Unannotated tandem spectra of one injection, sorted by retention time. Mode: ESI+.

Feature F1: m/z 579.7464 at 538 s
strong (>30%): 117.0967 175.1368 313.1972 389.2533 421.2400 447.2942 505.3352 537.3209 563.3757 576.3809
medium (5-30%): 87.0489 115.0812 133.0883 144.0803 157.1255 233.1745 299.1413 305.1597 329.1907 331.2106 363.2004 388.2437 396.2376 445.2814 448.2961 479.2803 483.3025 541.3481 576.7047 577.0405

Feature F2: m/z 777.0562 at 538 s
strong (>30%): 87.0487 99.0847 103.0440 115.0805 117.0955 157.1250 175.1364 186.1262 233.1792 389.2532 447.2914 549.3255 607.3657 723.4471
medium (5-30%): 108.0908 157.1093 176.1401 179.1008 215.1519 219.1279 291.2192 313.2024 331.2139 371.2432 375.2030 429.2874 433.2445 491.2817 505.3354 506.3353 550.3290 563.3741 621.4162 665.4058 724.4487 773.4998

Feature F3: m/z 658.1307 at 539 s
strong (>30%): 89.0648 99.0856 115.0811 117.0955 133.0904 157.1261 175.1378 177.1157 233.1781 389.2494 447.2923 505.3345
medium (5-30%): 87.0484 144.0813 313.2042 331.2081 393.2083 405.2499 425.2650 433.2729 435.2557 448.2992 449.2757 477.3040 481.2632 563.3828 571.3569 579.3707 597.3552 607.3982 621.4176 637.4028 655.4205 656.4163

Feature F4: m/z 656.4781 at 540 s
strong (>30%): 115.0800 117.0966 157.1254 175.1360 233.1790 313.2004 331.2100 389.2542 447.2944 505.3375 563.3766 654.4297
medium (5-30%): 81.0349 99.0866 133.0895 144.0801 177.1178 186.1275 371.2430 448.2953 455.2824 459.2875 481.2600 484.2982 491.3165 506.3423 513.3174 539.3056 542.3368 597.3495 619.3985 621.4193 630.4135 651.4207 654.0844

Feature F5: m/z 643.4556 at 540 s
strong (>30%): 87.0492 99.0848 115.0800 117.0949 133.0908 157.1270 175.1363 233.1792 389.2548 447.2974 505.3382
medium (5-30%): 89.0657 177.1163 313.2038 331.2092 349.1874 405.2419 419.2605 433.2774 462.2793 463.2903 491.3196 495.2798 520.3266 563.3834 567.3373 595.3660 607.3922 611.3654 621.4188 640.0849 640.4152

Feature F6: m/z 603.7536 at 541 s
strong (>30%): 87.0499 103.0446 115.0798 117.0959 157.1261 175.1372 233.1788 313.2008 319.1399 331.2101 377.1729 389.2513 432.2517 447.2958 505.3382 563.3801 600.7302 601.0663 601.4047
medium (5-30%): 81.0377 99.0842 133.0896 157.1096 345.1922 371.2391 377.2191 429.2866 435.2248 448.2969 461.2747 493.2725 506.3442 519.3184 519.8087 551.3277 577.3660

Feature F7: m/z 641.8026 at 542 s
strong (>30%): 115.0792 117.0960 133.0904 157.1265 175.1368 177.1160 331.2097 371.2397 389.2527 437.2380 447.2969 462.2836 505.3349 563.3796 621.4183 639.4109 639.7396 640.0862
medium (5-30%): 89.0634 99.0852 166.0937 233.1768 313.1996 404.2405 433.2697 448.2967 491.3001 495.2774 520.3235 553.3167 578.3666 607.3985 611.3618 638.7164 639.6625

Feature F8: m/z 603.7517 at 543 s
strong (>30%): 117.0957 175.1362 389.2543 447.2951 600.7312 601.0645 601.4008
medium (5-30%): 87.0495 99.0854 103.0447 115.0796 133.0899 157.1261 186.1298 233.1780 255.1623 313.2002 319.1403 331.2138 371.2463 377.1855 390.2570 403.2327 429.2812 435.2252 448.2957 493.2664 505.3337 551.2975 563.3818 601.1649 601.7330

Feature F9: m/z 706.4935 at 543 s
strong (>30%): 87.0499 89.0646 99.0855 115.0793 117.0953 133.0906 157.1248 175.1357 177.1159 233.1781 349.1870 389.2485 447.2908 670.4552 670.9630
medium (5-30%): 144.0808 166.0956 363.2023 388.2422 393.2119 403.2488 435.2649 461.2887 463.2895 493.3013 505.3328 507.3154 521.3352 551.3416 579.3709 637.4200 639.3862 653.4144 667.4237 703.4602 704.1238

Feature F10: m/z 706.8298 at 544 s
strong (>30%): 89.0645 99.0854 115.0800 117.0960 133.0905 157.1258 175.1369 177.1148 233.1779 670.4559
medium (5-30%): 87.0486 188.1080 349.1831 377.2179 389.2475 391.2339 393.2097 405.2495 449.2766 462.2824 505.3322 521.3359 565.3523 593.3870 623.3965 625.3796 639.3949 649.1017 653.4075 667.4237 670.9579 695.4572

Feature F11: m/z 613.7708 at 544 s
strong (>30%): 89.0629 115.0791 117.0949 133.0897 175.1372 177.1156 233.1783 285.0145 349.1878 355.0713 389.2531 447.2942 505.3304 563.3793 610.7365 611.3898 611.8932
medium (5-30%): 99.0842 144.0805 157.1263 186.1278 223.0673 313.1978 331.2067 371.2413 407.2269 418.2603 429.2879 433.2735 523.3035 611.0710

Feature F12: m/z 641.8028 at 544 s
strong (>30%): 117.0955 447.2908 639.4136 639.7472 640.0839
medium (5-30%): 87.0482 99.0850 103.0431 133.0904 157.1275 175.1373 177.1198 233.1786 313.2000 331.2101 389.2539 390.2629 404.2376 433.2675 437.2365 462.2803 491.3058 495.2756 505.3340 549.3418 553.3177 563.3793 611.3630 615.7398 621.4160 638.3763 638.7159 639.0551

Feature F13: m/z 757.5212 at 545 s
strong (>30%): 87.0491 99.0852 117.0603 117.0958 157.1247 175.1364 233.1772 389.2541 447.2594 447.2950 505.2950 505.3332 737.4694
medium (5-30%): 108.0898 115.0791 133.0899 157.1075 186.1268 215.1486 313.1969 331.2128 371.2392 389.2219 390.2456 445.2814 487.3234 525.3466 563.3447 563.3727 564.3531 621.3871 679.4293 680.4340 708.1368 708.4586 728.5015

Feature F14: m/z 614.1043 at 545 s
strong (>30%): 89.0646 99.0860 117.0950 133.0908 144.0808 175.1348 177.1147 285.0106 313.2006 331.2115 349.1847 355.0719 389.2511 447.2896 505.3310 523.3103 563.3723 581.3494 611.3894 611.8975
medium (5-30%): 87.0494 115.0805 157.1226 233.1779 299.0669 356.0763 359.0321 371.1043 371.2409 407.2224 448.2923 465.2700 476.2999 537.3245 582.3595

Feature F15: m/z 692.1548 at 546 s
strong (>30%): 87.0486 89.0647 115.0807 117.0953 133.0904 157.1274 175.1371 177.1155 233.1776 447.2898 505.3333
medium (5-30%): 99.0856 166.0962 291.2235 349.1814 361.2205 371.2364 389.2514 391.2306 419.2625 449.2744 463.2976 477.3080 491.3008 493.2998 551.3439 563.3732 579.3704 593.3903 621.4156 667.4222 679.4611 681.4461 688.7860 689.1108

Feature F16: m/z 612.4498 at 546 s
strong (>30%): 117.0952 133.0901 175.1363 223.0675 233.1768 313.1987 331.2141 349.1853 355.0713 371.2396 389.2503 447.2925 505.3307 523.3118 563.3773 581.3538 610.0626 610.3954 610.7287
medium (5-30%): 99.0848 115.0796 157.1087 166.0946 186.1285 285.0125 356.0738 390.2577 407.2227 418.2538 465.2719 476.2976 506.3292

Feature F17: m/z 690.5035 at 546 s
strong (>30%): 89.0650 99.0855 115.0800 117.0960 133.0899 157.1258 175.1370 177.1165 389.2528 688.4488 688.7819
medium (5-30%): 87.0488 144.0813 221.1399 233.1772 391.2375 393.2137 405.2501 447.2902 449.2739 491.3029 493.2993 505.3333 521.3333 535.3452 549.3585 563.3806 579.3716 593.3871 621.4158 623.3972 651.4264 669.3956 681.4362 687.4234

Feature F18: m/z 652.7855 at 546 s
strong (>30%): 87.0489 89.0648 99.0853 103.0443 115.0805 117.0948 175.1367 233.1770 505.3308 649.4124 650.0985 650.4267
medium (5-30%): 81.0362 108.0885 133.0930 157.1080 157.1261 313.1978 389.2251 389.2525 391.2284 405.2483 407.1956 417.2657 419.2346 424.1644 432.2786 447.2913 521.3243 534.8288 535.3571 563.3668 621.4105 630.4104 649.7517 650.7447

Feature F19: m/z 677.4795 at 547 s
strong (>30%): 87.0495 89.0645 99.0862 115.0792 117.0954 133.0900 157.1268 175.1363 177.1154 233.1784 447.2944 593.3840 674.4468
medium (5-30%): 144.0815 151.0901 305.1574 347.2073 349.1814 377.2154 389.2478 432.2704 449.2707 505.3310 521.3274 535.3480 537.3279 565.3578 579.3740 581.3544 623.4020 653.4142 667.4235 674.1141

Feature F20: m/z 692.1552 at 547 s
strong (>30%): 87.0496 99.0848 115.0800 117.0955 133.0890 175.1363 233.1791 447.2904 505.3372
medium (5-30%): 81.0368 89.0639 157.1268 177.1154 313.1980 331.2091 371.2447 375.2403 389.2503 393.2085 405.2498 417.2570 433.2729 463.2918 477.2919 491.3145 563.3752 564.3762 595.3706 607.4006 621.4241 623.3995 651.4190 653.4131 679.4598 688.7819

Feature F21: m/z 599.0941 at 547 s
strong (>30%): 117.0953 133.0897 175.1354 233.1792 305.1613 313.2018 331.2100 363.1989 389.2528 421.2431 447.2929 505.3351 537.3235 563.3755 595.6349
medium (5-30%): 87.0490 89.0653 99.0857 115.0803 157.1266 173.1029 177.1171 367.2253 371.2480 390.2544 425.2660 448.2981 454.2815 479.2858 483.3026 512.3234 595.3705 595.8939 596.3815

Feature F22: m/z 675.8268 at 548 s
strong (>30%): 87.0490 89.0648 99.0862 115.0790 117.0960 133.0907 157.1271 175.1360 177.1160 233.1775 405.2432 477.3011 505.3315 623.3942 674.1080
medium (5-30%): 144.0826 166.0945 349.1922 361.2208 363.1989 389.2489 419.2608 447.2932 463.2862 535.3406 565.3610 581.3507 593.3849 637.4084 651.4261

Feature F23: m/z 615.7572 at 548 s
strong (>30%): 117.0949 175.1364 313.2037 331.2108 349.1820 389.2491 447.2924 505.3316 534.3407 563.3808 612.4069
medium (5-30%): 81.0361 87.0490 99.0844 115.0800 157.1225 177.1169 255.1587 371.2399 390.2516 407.2226 429.2824 448.2922 465.2749 476.2979 523.3069 564.3754 581.3562 592.3873

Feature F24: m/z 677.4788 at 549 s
strong (>30%): 89.0650 99.0851 115.0806 117.0958 133.0904 157.1273 175.1363 177.1162 389.2512 447.2885 505.3349
medium (5-30%): 87.0487 144.0801 166.0965 188.1075 233.1771 305.1598 313.1997 393.2120 405.2502 425.2679 437.2361 463.2933 491.3167 535.3420 593.3865 665.4476 667.4228 674.4446

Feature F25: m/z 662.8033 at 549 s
strong (>30%): 87.0494 89.0652 99.0858 115.0787 117.0947 133.0903 157.1279 175.1370 177.1158 233.1761 389.2472 447.2958 505.3341 521.3273 623.3989 637.4085 659.4391 659.6930 659.7635 659.9495 660.4464
medium (5-30%): 144.0805 197.1187 363.2052 377.2130 391.2292 421.2419 463.2877 507.3177 535.3425 609.3844 653.4069 660.1997

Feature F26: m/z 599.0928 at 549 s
strong (>30%): 115.0798 117.0945 157.1256 175.1378 233.1773 305.1589 313.2020 331.2135 363.2024 371.2437 389.2513 421.2470 447.2946 505.3363 563.3786 595.3737 595.7252 596.0587 596.3784
medium (5-30%): 87.0502 99.0857 133.0907 177.1163 186.1278 215.1509 380.2495 390.2585 396.2470 425.2674 454.2863 479.2864 483.3126 537.3266 595.8864

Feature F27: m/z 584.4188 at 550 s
strong (>30%): 99.0869 117.0952 133.0915 151.0897 157.1063 157.1272 175.1371 233.1761 301.1602 313.2013 319.1749 331.2118 371.2414 377.2196 389.2536 403.2491 435.2562 447.2936 461.2951 490.3081 493.3021 505.3350 506.3363 519.3303 551.3436 563.3740 581.3849 582.3689
medium (5-30%): 115.0787 299.1420 461.7942

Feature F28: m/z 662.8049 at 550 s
strong (>30%): 87.0498 115.0806 117.0958 133.0904 175.1357 177.1143 389.2494 447.2921 491.3119 505.3347 563.3784 659.4390 659.6915 660.1956
medium (5-30%): 89.0654 99.0849 157.1274 233.1790 313.2026 349.1885 375.2337 387.2439 433.2763 462.2902 549.3556 579.3699 611.3624 621.4190 637.4137 639.3931 659.7649 659.9438

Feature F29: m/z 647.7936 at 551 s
strong (>30%): 87.0492 89.0655 99.0860 115.0805 117.0954 133.0908 157.1266 175.1367 177.1158 233.1791 389.2528 447.2973 563.3771 644.7556 645.0886
medium (5-30%): 191.1315 313.1980 333.1895 361.2243 419.2616 421.2435 432.2728 449.2707 477.3068 493.2976 505.3351 535.3466 579.3785 609.3765 621.4194 623.3989 637.4122 645.4273

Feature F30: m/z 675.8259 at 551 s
strong (>30%): 117.0957 133.0900 175.1375 389.2532 447.2943 505.3340 563.3737 673.4380 673.7745 674.1087
medium (5-30%): 87.0497 89.0646 99.0862 115.0797 157.1086 157.1281 166.0950 177.1167 186.1296 233.1790 313.2000 371.2444 429.2788 455.2741 481.2663 484.2967 513.3160 539.3012 542.3375 571.3584 597.3463 600.3812 621.4186 649.7665 655.3896

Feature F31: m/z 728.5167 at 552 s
strong (>30%): 99.0855 117.0956 157.1084 175.1367 186.1290 233.1780 313.2017 331.2118 389.2538 447.2949 505.3369 563.3773 564.3815 621.4194 679.4598
medium (5-30%): 87.0498 108.0905 115.0809 133.0895 144.0815 157.1267 177.1188 215.1499 244.1700 255.1591 291.2213 371.2402 390.2577 429.2860 445.2807 448.2965 487.3247 506.3368 561.3630 622.4254 680.4604

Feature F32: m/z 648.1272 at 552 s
strong (>30%): 89.0651 99.0847 115.0800 117.0960 133.0898 157.1268 175.1373 233.1805 389.2524 447.2935 505.3329 563.3759 621.4218 645.0920
medium (5-30%): 87.0487 144.0829 177.1165 391.2307 393.2134 405.2488 440.7737 506.3413 535.3433 549.3621 607.4024 625.3787 644.7509

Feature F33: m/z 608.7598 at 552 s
strong (>30%): 87.0494 103.0443 117.0969 157.1068 175.1356 233.1791 313.2015 331.2106 333.1571 381.2199 389.2543 391.1920 439.2642 447.2618 447.2976 505.3367 563.3793 565.3131 605.4037 606.0740
medium (5-30%): 157.1257 186.1284 275.1079 449.2400 545.3656 586.0618 605.7258 606.3936 606.6454

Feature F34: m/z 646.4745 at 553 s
strong (>30%): 117.0956 133.0905 175.1369 177.1160 233.1778 389.2532 393.2121 447.2941 505.3354 563.3777 621.4136 643.4180 644.7524
medium (5-30%): 87.0493 89.0633 99.0846 115.0794 157.1268 313.2014 371.2419 375.2370 433.2765 440.2711 491.3180 567.3353 623.4042 643.1659 643.6635 644.0766 644.4195

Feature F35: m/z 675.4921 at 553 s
strong (>30%): 673.4370 673.7716
medium (5-30%): 87.0482 89.0651 99.0855 115.0797 117.0959 133.0893 157.1268 175.1364 177.1150 233.1783 313.2034 371.2432 389.2520 447.2929 481.2732 484.2993 505.3350 513.3195 539.3066 563.3788 597.3495 621.4135 649.4307 649.7622 650.0999 655.3896
weak (<5%): 455.2775 564.3886 672.4074 672.7391

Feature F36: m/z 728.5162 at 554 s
strong (>30%): 117.0957 157.1267 175.1361 186.1285 233.1774 389.2528 447.2931 505.3355 563.3768 621.4184 679.4597
medium (5-30%): 81.0375 87.0491 99.0858 108.0907 115.0797 133.0899 144.0829 157.1083 177.1172 197.1190 215.1478 244.1697 313.2012 331.2111 371.2430 390.2552 429.2859 445.2783 448.2981 503.3179 506.3438 564.3793 622.4242 680.4652 725.4696

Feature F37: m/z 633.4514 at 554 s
strong (>30%): 87.0495 99.0850 115.0790 117.0957 133.0904 157.1261 175.1366 177.1150 389.2511 447.2935 505.3309 563.3740 621.4212 630.4144 631.9073
medium (5-30%): 89.0650 108.0891 157.1069 166.0946 233.1799 313.2032 331.2099 407.2264 418.2588 433.2759 476.3056 565.3578 630.0766

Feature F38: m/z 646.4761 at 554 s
strong (>30%): 87.0495 99.0863 115.0800 117.0960 133.0901 157.1257 175.1366 177.1165 233.1788 389.2531 393.2110 447.2941 451.2545 469.2926 505.3351 563.3793 621.4184 625.3809 644.0843 644.4210 644.7563
medium (5-30%): 89.0643 313.2025 331.2154 371.2383 382.2306 440.2719 448.2972 498.3122 509.2965 527.3336 567.3342 626.3836 643.4094

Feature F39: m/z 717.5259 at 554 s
strong (>30%): 115.0804 117.0960 157.1252 175.1374 233.1802 389.2523 447.2938 505.3332 563.3759 713.8058 714.1406
medium (5-30%): 87.0489 89.0653 99.0849 108.0910 133.0903 137.1120 177.1172 186.1272 255.1580 291.2216 313.2018 331.2074 371.2419 390.2592 429.2869 448.2995 564.3798 621.4164 622.4236 664.1093 664.4453 679.4557 680.4605 713.4667 714.4775

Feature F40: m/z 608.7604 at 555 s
strong (>30%): 117.0957 389.2491 447.2917 505.3368 605.4041 605.7389 606.0688 606.4050
medium (5-30%): 87.0515 99.0854 103.0441 115.0816 133.0902 157.1263 175.1355 233.1781 313.2017 323.1807 331.2095 333.1539 371.2445 390.2531 391.1931 429.2860 507.2830 545.3600 563.3664 565.3201 606.7292

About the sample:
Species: Mus musculus
Instrument: impact
Latitude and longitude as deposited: 32.84 N, 117.26 W
Time: day 49 post-infection
Treatment: uninfected control
Health: healthy
Material: feces
Infection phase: post
Method: LC-MS C18 positive ESI, maXis Impact
Extract: 50% methanol
Tags: Chagas, fecal, Trypanosoma cruzi
